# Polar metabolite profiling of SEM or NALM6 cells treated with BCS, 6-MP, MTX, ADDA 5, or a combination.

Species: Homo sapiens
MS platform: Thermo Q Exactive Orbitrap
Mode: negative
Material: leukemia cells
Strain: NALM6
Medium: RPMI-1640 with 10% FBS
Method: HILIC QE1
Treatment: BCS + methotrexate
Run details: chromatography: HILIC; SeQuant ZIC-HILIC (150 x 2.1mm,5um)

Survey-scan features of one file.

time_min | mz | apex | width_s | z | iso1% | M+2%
5.99 | 119.035 | 3.2e6 | 16 | - | - | -
5.99 | 153.067 | 2.7e6 | 13 | - | - | -
5.99 | 161.009 | 2.5e6 | 13 | - | - | -
5.99 | 207.051 | 2.3e6 | 18 | - | - | -
5.99 | 151.051 | 2.2e6 | 18 | - | - | -
5.99 | 146.046 | 2.2e6 | 16 | - | - | -
5.99 | 120.999 | 2.1e6 | 14 | - | - | -
5.99 | 149.036 | 1.7e6 | 11 | - | - | -
5.99 | 139.999 | 1.6e6 | 14 | - | - | -
5.99 | 125.025 | 1.6e6 | 29 | - | - | -
5.99 | 265.057 | 1.5e6 | 14 | - | - | -
5.99 | 413.067 | 1.5e6 | 14 | 1 | 24 | -
5.99 | 135.057 | 1.4e6 | 16 | - | - | -
5.99 | 165.997 | 1.3e6 | 13 | - | - | -
5.99 | 121.041 | 1.3e6 | 18 | - | - | -
5.99 | 181.062 | 1.2e6 | 14 | - | - | -
5.99 | 183.078 | 1.1e6 | 16 | - | - | -
5.99 | 219.015 | 1.0e6 | 14 | - | - | -
5.99 | 436.046 | 9.6e5 | 10 | - | - | -
5.99 | 256.047 | 9.6e5 | 5 | - | - | -
5.99 | 213.041 | 9.4e5 | 34 | - | - | -
5.99 | 201.982 | 9.3e5 | 22 | - | - | -
5.99 | 169.062 | 9.2e5 | 16 | - | - | -
5.99 | 129.031 | 9.0e5 | 50 | - | - | -
5.99 | 140.035 | 8.8e5 | 14 | - | - | -
5.99 | 181.026 | 8.7e5 | 14 | - | - | -
5.99 | 200.021 | 8.1e5 | 11 | - | - | -
5.99 | 72.993 | 7.8e5 | 21 | - | - | -
5.99 | 199.025 | 7.2e5 | 16 | - | - | -
5.99 | 112.012 | 7.1e5 | 16 | - | - | -
5.99 | 171.041 | 7.1e5 | 14 | - | - | -
5.99 | 116.035 | 7.0e5 | 27 | - | - | -
5.99 | 164.059 | 6.6e5 | 11 | - | - | -
5.99 | 142.051 | 6.5e5 | 6 | - | - | -
5.99 | 245.039 | 6.4e5 | 10 | - | - | -
5.99 | 174.041 | 5.7e5 | 14 | - | - | -
5.99 | 187.025 | 5.5e5 | 11 | - | - | -
5.99 | 235.046 | 5.3e5 | 4 | - | - | -
5.99 | 214.010 | 5.1e5 | 6 | - | - | -
5.99 | 73.030 | 5.0e5 | 18 | - | - | -
